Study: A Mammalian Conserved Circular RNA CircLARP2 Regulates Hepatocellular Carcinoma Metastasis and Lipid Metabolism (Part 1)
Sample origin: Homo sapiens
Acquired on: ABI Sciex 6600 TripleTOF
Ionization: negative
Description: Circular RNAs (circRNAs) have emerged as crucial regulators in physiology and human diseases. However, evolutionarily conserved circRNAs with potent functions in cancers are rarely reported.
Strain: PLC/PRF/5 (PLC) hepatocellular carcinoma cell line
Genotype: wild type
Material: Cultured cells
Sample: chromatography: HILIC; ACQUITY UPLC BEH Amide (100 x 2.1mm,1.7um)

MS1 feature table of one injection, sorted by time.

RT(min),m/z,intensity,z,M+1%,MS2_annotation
0.77,205.8397,5.0e6,-,-,
0.77,207.8368,4.9e6,-,-,
0.77,257.8197,4.8e6,-,-,
0.77,255.8228,4.6e6,-,-,
0.77,209.8338,1.6e6,-,-,
0.77,219.8456,1.5e6,-,-,
0.78,353.0500,6.4e6,1,22,
0.78,371.0605,2.1e6,-,-,
0.78,211.0014,1.5e6,-,-,
0.80,215.0329,1.6e7,-,-,
0.80,256.0599,9.8e6,-,-,
0.80,226.9787,5.7e6,-,-,
0.80,217.0300,5.0e6,-,-,
0.80,268.8016,4.8e6,-,-,
0.80,217.0485,4.3e6,-,-,
0.80,302.0670,3.3e6,1,12,
0.80,258.0569,3.3e6,-,-,
0.80,270.7987,2.9e6,-,-,
0.80,266.8046,2.7e6,-,-,
0.80,279.0396,2.0e6,-,-,
0.80,326.7606,1.7e6,-,-,
0.80,328.7576,1.5e6,-,-,
0.83,334.0767,6.2e6,-,-,
0.83,380.0835,3.6e6,-,-,
0.83,293.0499,3.6e6,-,-,
0.83,238.9321,2.1e6,-,-,
0.83,266.0896,1.6e6,-,-,
0.83,225.0616,1.5e6,1,9,
0.83,238.0256,1.5e6,-,-,
0.83,296.8912,1.4e6,-,-,
0.85,248.9611,7.6e6,1,5,
0.85,316.9488,5.2e6,1,6,
0.85,248.0546,3.5e6,1,10,
0.85,203.0827,3.4e6,1,12,
0.85,384.9366,2.5e6,1,6,
0.85,312.0960,2.3e6,1,13,C11H14N5O6-
0.85,306.9201,2.3e6,-,-,
0.85,271.0709,2.1e6,-,-,C12H12N2NaO4-
0.85,452.9244,1.9e6,-,-,
0.85,520.9118,1.3e6,-,-,
0.87,332.9231,1.9e6,-,-,
0.87,264.9352,1.8e6,-,-,
0.87,400.9105,1.4e6,-,-,
0.91,429.0816,6.8e6,1,28,
1.10,265.1490,1.4e6,1,12,
1.44,612.3326,2.8e6,1,34,LPC 22:6; C30H50NO7P [M+HCOO]-
1.48,538.3167,4.6e6,1,28,
1.48,478.2956,1.5e6,1,26,C23H45NO7P-
1.49,524.2798,7.1e6,1,30,
1.49,552.2750,1.8e6,1,37,
1.51,588.3326,1.4e6,1,34,LPC 20:4; C28H50NO7P [M+HCOO]-
1.53,597.3065,1.3e6,1,31,LPI 18:1; C27H51O12P [M-H]-
1.53,450.2642,1.2e6,1,22,
1.55,388.2541,1.7e6,1,23,
1.58,500.2801,3.3e6,1,29,
1.58,564.3326,1.3e6,1,37,LPC 18:2; C26H50NO7P [M+HCOO]-
1.87,608.3202,1.3e6,1,30,
1.89,540.3323,1.5e7,1,27,
1.89,480.3113,5.2e6,1,23,C23H47NO7P-
1.96,634.3359,1.9e6,1,36,
1.98,566.3480,2.4e7,1,32,C26H52NO7P [M+HCOO]-
1.98,506.3267,7.2e6,1,28,
1.98,452.2799,3.8e6,1,24,
2.05,599.3222,2.2e6,1,28,LPI 18:0; C27H53O12P [M-H]-
2.06,478.2957,8.6e6,1,25,
2.06,506.2914,1.3e6,1,25,
2.10,524.3375,2.3e6,1,28,
2.24,436.2848,8.7e6,1,23,C21H43NO6P-
2.24,504.2730,1.4e6,1,24,
2.35,462.3012,2.1e6,1,25,C23H45NO6P-
2.62,385.2545,2.0e6,1,22,C20H37N2O3S-
2.69,568.3640,2.6e6,1,29,
2.89,480.3114,4.6e6,1,27,
2.92,326.2712,4.1e6,1,21,
2.92,235.9266,1.8e6,1,6,
2.94,242.9441,4.3e6,1,5,
2.94,304.9150,3.6e6,1,6,
2.94,310.9320,3.1e6,-,-,
2.94,206.9728,2.9e6,1,5,
2.94,378.9196,2.6e6,1,8,
2.94,248.9611,1.7e6,1,6,
2.94,316.9489,1.5e6,1,7,
2.99,375.2764,6.5e6,1,24,
3.01,365.2476,1.8e6,1,22,
3.32,464.3166,2.8e6,1,24,C23H47NO6P-
3.78,465.3063,4.5e6,1,30,
4.32,255.2336,1.3e6,1,18,
4.55,403.3077,1.2e6,1,19,
4.99,492.3480,1.6e6,1,29,
6.08,593.4080,1.2e6,1,36,
6.22,382.3338,3.4e6,1,23,
6.22,310.9319,3.1e6,1,6,
6.22,206.9728,3.0e6,1,6,
6.22,378.9195,2.3e6,1,7,
6.22,235.9265,2.2e6,1,6,
6.22,248.9611,2.2e6,1,6,
6.24,242.9440,4.2e6,1,5,
6.24,316.9488,1.8e6,1,8,
6.26,865.5054,4.5e6,1,55,
6.28,351.2528,2.3e6,1,21,
6.30,283.2651,4.1e6,1,18,
6.30,413.2234,1.7e6,1,19,
6.60,915.6030,1.8e6,1,67,
7.34,1370.7846,1.7e6,1,75,
7.36,855.5060,2.2e6,1,45,
7.50,881.5216,4.3e6,1,56,
7.62,1354.7887,1.8e7,1,77,
7.62,1422.7766,2.8e6,1,76,C66H117N3NaO28-
7.62,761.5478,2.2e6,1,50,C39H77N2O7P [M+HCOO]-
7.62,1040.6409,1.5e6,1,56,
7.62,793.5055,1.2e6,-,-,
7.65,819.5211,8.3e6,1,52,
7.71,409.3124,2.3e6,1,35,
7.71,869.5216,1.4e6,1,58,PI 37:5; C46H79O13P [M-H]-
7.74,1151.7095,7.6e6,1,64,
7.74,1143.6505,2.4e6,1,67,
7.74,1219.6968,1.4e6,1,61,
7.81,719.5370,4.6e7,1,43,
7.81,659.5155,1.0e7,1,43,
7.81,787.5246,6.0e6,1,46,
7.81,1066.6561,1.9e6,1,60,C53H96NO20-
7.83,855.5121,2.0e6,1,52,
7.85,822.5321,5.9e6,1,53,PC 36:6; C44H76NO8P [M+HCOO]-
7.87,881.5217,5.2e6,1,54,PI 38:6; C47H79O13P [M-H]-
7.88,745.5060,2.7e6,1,46,PG 34:2; C40H75O10P [M-H]-
7.92,790.4881,2.9e6,1,49,
7.92,858.4755,1.2e6,1,41,
7.94,722.5003,2.6e7,1,43,PC 28:0; C36H72NO8P [M+HCOO]-
7.94,662.4790,3.5e6,1,36,C35H69NO8P-
7.96,940.5705,2.2e6,1,52,
7.99,907.5373,5.3e6,1,60,
8.01,848.5475,7.5e6,1,52,PC 38:7; C46H78NO8P [M+HCOO]-
8.03,745.5527,5.5e7,1,45,SM 34:2;O2; C39H77N2O6P [M+HCOO]-
8.03,685.5311,1.0e7,1,43,
8.03,813.5402,5.3e6,1,44,
8.03,1446.1068,1.3e6,1,81,
8.06,806.5013,3.4e6,-,-,PS 38:6; C44H74NO10P [M-H]-
8.08,807.5052,4.7e6,1,43,
8.11,748.5157,5.5e7,1,44,
8.11,688.4946,5.8e6,1,42,
8.11,816.5037,4.0e6,1,48,
8.13,884.4911,1.3e6,1,48,
8.15,771.5206,1.3e6,-,-,
8.16,832.5166,4.3e6,-,-,
8.18,857.5213,5.9e7,1,49,
8.18,833.5213,1.7e7,1,46,
8.18,925.5091,3.7e6,1,54,
8.20,798.5320,4.7e6,1,50,PC 34:4; C42H76NO8P [M+HCOO]-
8.29,774.5316,3.9e7,1,47,PC 32:2; C40H76NO8P [M+HCOO]-
8.30,883.5371,1.1e8,1,54,
8.30,732.4848,5.9e6,1,48,PS 32:1; C38H72NO10P [M-H]-
8.30,714.5105,3.5e6,1,48,C39H73NO8P-
8.30,772.5201,1.4e6,1,42,PC 32:3; C40H74NO8P [M+HCOO]-
8.30,1613.0691,1.4e6,1,95,
8.32,951.5247,5.2e6,1,62,C48H81NaO15P-
8.32,721.5528,2.2e6,1,45,SM 32:0;O2; C37H77N2O6P [M+HCOO]-
8.36,760.4942,7.6e6,1,50,
8.36,824.5479,5.7e6,1,53,PC 36:5; C44H78NO8P [M+HCOO]-
8.37,909.5531,1.7e6,1,56,PI 40:6; C49H83O13P [M-H]-
8.37,716.5363,1.7e6,1,47,
8.39,782.5003,1.8e6,1,51,PS 36:4; C42H74NO10P [M-H]-
8.41,758.5005,3.2e6,1,39,PS 34:2; C40H74NO10P [M-H]-
8.42,842.5194,2.8e6,1,43,
8.46,660.4635,1.5e6,1,44,
8.48,845.5216,2.0e6,1,53,PI 35:3; C44H79O13P [M-H]-
8.48,808.5161,2.0e6,1,51,PS 38:5; C44H76NO10P [M-H]-
8.50,836.5476,2.6e6,1,47,PC 37:6; C45H78NO8P [M+HCOO]-
8.51,733.5529,3.9e7,1,44,
8.51,673.5311,7.8e6,1,43,
8.51,745.5054,1.6e6,1,42,PG 34:2; C40H75O10P [M-H]-
8.55,742.5511,1.6e6,1,53,C41H76NO10-
8.57,800.5476,1.4e7,1,54,PC 34:3; C42H78NO8P [M+HCOO]-
8.58,871.5373,4.1e6,1,54,PI 37:4; C46H81O13P [M-H]-
8.60,736.5179,8.8e6,1,44,PC 29:0; C37H74NO8P [M+HCOO]-
8.60,786.5097,3.2e6,1,53,PE 40:8; C45H74NO8P [M-H]-
8.62,686.4790,7.1e6,1,40,
8.62,1271.7519,6.3e6,1,71,C61H111N2O25-
8.62,424.3810,1.4e6,1,27,
8.64,824.5478,2.2e7,1,48,PC 36:5; C44H78NO8P [M+HCOO]-
8.64,862.5636,1.8e6,1,54,
8.64,892.5354,1.5e6,1,54,
8.69,859.5371,1.3e7,1,54,
8.69,736.4922,4.9e6,1,47,
8.69,1084.6671,2.2e6,1,56,C53H98NO21-
8.69,1225.7462,1.8e6,1,65,
8.69,821.5203,1.5e6,1,43,
8.72,708.5211,1.9e6,1,45,
8.74,850.5634,7.4e6,1,53,PC 38:6; C46H80NO8P [M+HCOO]-
8.76,762.5322,2.6e7,1,37,
8.76,830.5206,2.0e6,1,34,
8.78,763.5649,6.7e6,1,54,
8.78,702.5105,2.8e6,1,40,C38H74NO8P [M-H]-
8.78,909.5536,1.9e6,1,49,PI 40:6; C49H83O13P [M-H]-
8.78,703.5429,1.3e6,1,52,
8.79,847.5371,3.7e6,1,47,PI 35:2; C44H81O13P [M-H]-
8.81,871.5371,9.4e6,1,53,
8.83,885.5528,9.7e6,1,52,
8.85,812.5485,1.8e6,1,48,
8.86,897.5530,3.4e6,1,58,
8.86,1109.6992,3.2e6,1,62,
8.86,1063.6938,2.1e6,1,73,
8.86,1382.8205,1.9e6,1,77,
8.86,734.5360,1.4e6,1,44,
8.88,712.4950,4.1e6,1,44,PE 34:3; C39H72NO8P [M-H]-
8.88,784.5162,1.3e6,1,41,PS 36:3; C42H76NO10P [M-H]-
8.88,856.5358,1.2e6,1,46,
8.90,788.5477,1.6e7,1,48,PC 33:2; C41H78NO8P [M+HCOO]-
8.90,826.5634,6.3e6,1,51,
8.90,747.5219,2.9e6,-,-,PG 34:1; C40H77O10P [M-H]-
8.90,869.5590,2.3e6,1,47,C47H82O12P-
8.90,746.5011,2.0e6,-,-,
8.90,728.5263,1.5e6,1,43,C40H75NO8P-
8.93,922.6144,2.3e6,1,56,
8.93,876.6129,1.3e6,1,56,
8.95,1068.6722,4.3e7,1,60,C53H98NO20-
8.95,1022.6667,8.0e6,1,60,
8.95,1136.6601,4.1e6,1,64,C54H97F3NO20-
8.95,1058.6442,1.3e6,1,60,
8.97,736.4950,1.2e7,1,47,
8.97,838.5637,1.6e6,1,48,PC 37:5; C45H80NO8P [M+HCOO]-
9.00,730.5510,2.2e6,1,50,C40H76NO10-
9.05,859.5370,1.8e7,1,51,
9.07,909.5532,1.8e7,1,53,
9.07,762.5088,1.0e7,1,50,PE 38:6; C43H74NO8P [M-H]-
9.07,918.5511,2.9e6,1,62,
9.09,850.5634,8.1e7,1,53,PC 38:6; C46H80NO8P [M+HCOO]-
9.09,790.5423,5.9e6,1,44,
9.09,1656.1276,1.3e6,1,115,
9.12,808.5528,4.5e6,1,48,
9.12,1553.1326,4.5e6,1,106,
9.14,1518.1269,1.2e6,1,89,
9.16,815.5566,5.3e6,1,64,
9.17,747.5687,3.2e8,1,46,
9.17,687.5469,6.4e7,1,43,
9.17,773.5365,2.3e7,-,-,C42H79O10P [M-H]-
9.17,1450.1377,2.1e7,1,91,
9.17,847.5372,2.8e6,1,49,PI 35:2; C44H81O13P [M-H]-
9.17,1450.6387,1.7e6,1,52,
9.19,885.5528,5.5e7,1,55,PI 38:4; C47H83O13P [M-H]-
9.19,1579.1491,2.0e6,1,86,
9.19,912.5699,1.8e6,1,29,
9.19,747.1940,1.4e6,1,44,
9.20,770.5148,1.4e6,1,61,C45H74NO7P [M-H]-
9.22,876.5792,2.0e7,1,57,PC 40:7; C48H82NO8P [M+HCOO]-
9.22,700.4953,8.9e6,1,38,PE 33:2; C38H72NO8P [M-H]-
9.22,738.5109,6.5e6,1,49,PE 36:4; C41H74NO8P [M-H]-
9.22,1453.0985,6.1e6,1,90,
9.22,732.5000,1.8e6,1,48,
9.24,750.5318,7.9e7,1,43,PC 30:0; C38H76NO8P [M+HCOO]-
9.24,906.6191,2.2e7,1,54,C47H88NO15-
9.24,873.5529,1.2e7,1,52,PI 37:3; C46H83O13P [M-H]-
9.24,860.6132,9.8e6,1,47,
9.24,690.5104,8.8e6,1,39,C37H73NO8P-
9.24,799.5527,5.2e6,-,-,PG 38:3; C44H81O10P [M-H]-
9.24,744.5006,1.7e6,1,45,C43H71NO7P-
9.24,1609.1901,1.6e6,1,96,
9.24,720.4994,1.6e6,1,52,C41H72NO7P [M-H]-
9.25,835.5365,8.6e7,1,40,
9.25,834.5320,5.4e7,-,-,
9.25,818.5200,2.0e6,1,42,
9.25,1456.0613,1.6e6,1,112,
9.25,1537.1020,1.2e6,1,129,
9.25,1541.0676,1.2e6,1,77,
9.29,820.5734,1.3e6,1,52,
9.30,1567.0843,1.7e6,1,75,
9.30,1479.1168,1.4e6,1,82,
9.30,788.5500,1.3e6,-,-,
9.30,1482.0779,1.3e6,1,107,
9.32,844.5353,2.7e6,1,45,
9.32,814.5643,1.4e6,-,-,PC 35:3; C43H80NO8P [M+HCOO]-
9.34,861.5528,3.5e7,1,50,PI 36:2; C45H83O13P [M-H]-
9.34,810.5682,3.0e6,1,49,
9.34,760.5597,1.6e6,1,42,
9.35,1593.1013,1.6e6,1,116,
9.37,716.5262,3.9e7,1,44,
9.37,1617.0999,6.9e6,1,96,
9.37,773.5843,5.2e6,1,56,SM 36:2;O2; C41H81N2O6P [M+HCOO]-
9.38,776.5474,4.1e8,1,47,
9.38,885.5527,1.5e8,1,54,
9.38,1508.0951,1.5e7,1,91,
9.38,732.4994,1.6e6,1,49,
9.41,911.5690,5.3e6,1,65,PI 40:5; C49H85O13P [M-H]-
9.43,1070.6871,1.3e6,1,48,
9.45,826.5633,5.0e7,1,51,
9.45,766.5438,3.6e6,1,50,
9.45,1558.1104,2.1e6,1,109,
9.45,1494.0598,2.1e6,1,84,
9.45,554.4807,2.0e6,1,35,C33H64NO5-
9.46,762.5108,4.3e7,1,50,
9.46,1584.1265,2.1e6,1,83,
9.48,760.5162,2.9e7,1,46,
9.48,1534.1114,6.2e6,1,85,
9.48,1520.0772,2.2e6,1,78,
9.49,802.5633,2.1e8,1,49,PC 34:2; C42H80NO8P [M+HCOO]-
9.49,742.5422,1.7e7,1,50,
9.49,1560.1253,4.1e6,1,99,
9.51,852.5789,2.9e7,1,53,PC 38:5; C46H82NO8P [M+HCOO]-
9.51,792.5597,1.8e6,1,60,C45H79NO8P-
9.51,1610.1430,1.3e6,1,79,
9.54,720.5001,2.5e7,1,45,
9.54,747.5209,1.3e7,1,38,
9.54,1546.0910,1.6e6,1,83,
9.56,788.5264,4.6e7,1,50,PE 40:7; C45H76NO8P [M-H]-
9.57,786.5319,9.5e6,1,48,PS 36:2; C42H78NO10P [M-H]-
9.57,878.5948,5.6e6,1,52,PC 40:6; C48H84NO8P [M+HCOO]-
9.57,810.5317,2.9e6,1,49,
9.57,662.4793,1.5e6,1,41,PE 30:0; C35H70NO8P [M-H]-
9.61,834.5686,5.0e7,1,51,
9.61,746.5159,6.5e6,-,-,
9.61,580.4965,4.1e6,1,37,C35H66NO5-
9.61,774.5456,3.8e6,1,55,C45H77NO7P-
9.62,764.5487,9.1e6,1,48,PC 31:0; C39H78NO8P [M+HCOO]-
9.62,836.5441,5.2e6,1,65,
9.62,1592.1324,2.0e6,1,78,
9.65,689.5624,8.1e6,1,40,
9.65,870.5507,1.9e6,1,47,
9.65,1507.1502,1.7e6,1,93,
9.67,749.5840,4.6e7,1,45,SM 34:0;O2; C39H81N2O6P [M+HCOO]-
9.67,744.5665,3.3e7,1,45,
9.67,698.5601,8.5e6,1,45,
9.67,873.5529,7.7e6,1,55,PI 37:3; C46H83O13P [M-H]-
9.67,1502.1310,1.3e6,1,96,
9.68,860.5841,2.0e7,1,48,
9.68,908.6353,1.7e6,1,62,C47H90NO15-
9.72,864.5780,1.6e6,1,57,
9.73,688.4948,5.8e7,1,42,
9.73,814.5653,1.7e6,1,58,PC 35:3; C43H80NO8P [M+HCOO]-
9.73,708.5002,1.6e6,1,40,C40H72NO7P [M-H]-
9.75,828.5791,6.2e7,1,51,
9.75,861.5521,1.5e7,1,54,C45H83O13P [M-H]-
9.75,768.5578,4.0e6,1,50,C43H80NO8P [M-H]-
9.75,899.5686,1.5e6,1,53,PI 39:4; C48H85O13P [M-H]-
9.78,738.5108,6.6e7,1,47,
9.78,806.4989,1.3e6,1,47,C42H74NNaO10P-
9.79,734.5374,2.4e7,1,42,C39H77NO9P-
9.79,674.5155,2.8e6,1,41,C37H73NO7P-
9.81,836.5841,2.6e7,1,55,
9.81,761.5851,6.1e6,1,48,
9.83,911.5688,3.6e6,1,63,PI 40:5; C49H85O13P [M-H]-
9.83,840.5794,1.4e6,1,59,PC 37:4; C45H82NO8P [M+HCOO]-
9.85,714.5107,6.5e7,1,44,
9.85,887.5687,2.3e7,1,50,PI 38:3; C47H85O13P [M-H]-
9.85,704.5262,1.8e6,1,47,C38H76NO8P [M-H]-
9.85,782.4979,1.3e6,1,45,
9.86,862.5996,1.6e7,1,52,C48H84NO7P [M+HCOO]-
9.86,878.5952,4.2e6,1,55,PC 40:6; C48H84NO8P [M+HCOO]-
9.86,849.5524,1.5e6,1,64,PI 35:1; C44H83O13P [M-H]-
9.86,832.5124,1.5e6,1,49,C44H76NNaO10P-
9.88,764.5248,6.4e7,1,49,
9.88,852.5789,5.2e6,1,55,PC 38:5; C46H82NO8P [M+HCOO]-
9.88,1175.7806,3.5e6,1,89,
9.89,875.5689,1.4e6,1,60,PI 37:2; C46H85O13P [M-H]-
9.91,904.6120,1.5e6,1,55,PC 42:7; C50H86NO8P [M+HCOO]-
9.92,760.5526,4.0e7,1,45,
9.92,700.5316,3.8e6,1,43,
9.94,810.5684,3.4e7,1,50,
9.94,899.5681,2.3e6,1,49,PI 39:4; C48H85O13P [M-H]-
9.94,750.5486,2.2e6,1,54,C43H78NO7P [M-H]-
9.96,790.5637,1.0e8,1,48,
9.96,736.5530,1.0e7,1,46,
9.96,730.5423,9.7e6,1,43,
9.96,1462.0690,1.5e6,1,82,
9.96,1536.1272,1.4e6,1,89,
9.96,1512.0855,1.4e6,1,82,
9.98,1492.0797,4.8e6,1,94,
9.98,676.5314,1.2e6,1,47,C37H75NO7P-
9.99,746.5160,2.7e8,1,48,
9.99,1494.0330,5.1e6,1,101,
10.01,814.5037,2.5e6,1,48,
10.02,836.5841,2.2e7,1,53,
10.02,1520.0539,1.5e6,1,129,
10.04,1518.0969,1.8e6,1,110,
10.06,776.5234,4.3e6,1,51,
10.07,772.5314,8.0e7,1,51,C45H75NO7P-
10.07,854.5948,7.3e6,1,52,PC 38:4; C46H84NO8P [M+HCOO]-
10.07,568.4968,4.0e6,1,39,C34H66NO5-
10.07,812.5462,3.9e6,1,58,
10.07,696.4994,1.6e6,1,45,
10.09,816.5789,5.1e7,1,50,PC 35:2; C43H82NO8P [M+HCOO]-
10.09,740.5266,2.9e7,1,45,
10.09,756.5575,3.9e6,1,46,C42H80NO8P [M-H]-
10.09,840.5189,1.3e6,1,58,
10.12,762.5681,5.4e7,1,47,
10.12,702.5464,5.6e6,1,43,
10.12,746.5809,1.6e6,-,-,
10.12,901.5850,1.6e6,1,55,PI 39:3; C48H87O13P [M-H]-
10.14,734.5129,1.3e6,1,54,
10.15,752.5632,1.6e6,1,45,
10.17,812.5843,2.1e7,1,51,C44H82NO7P [M+HCOO]-
10.18,764.5264,2.0e7,1,47,
10.18,786.5683,1.5e7,1,49,C43H81NO9P-
10.18,788.5836,1.4e7,1,47,
10.18,913.5846,5.7e6,1,57,PI 40:4; C49H87O13P [M-H]-
10.18,1096.7042,2.3e6,1,58,C55H102NO20-
10.18,752.5268,1.5e6,1,43,C42H76NO8P [M-H]-
10.18,726.5472,1.4e6,1,43,C41H78NO7P [M-H]-
10.20,838.5996,2.0e7,1,55,C46H84NO7P [M+HCOO]-
10.20,848.5841,2.2e6,1,60,
10.22,887.5686,9.2e7,1,52,
10.22,955.5564,2.0e6,1,55,C48H85NaO15P-
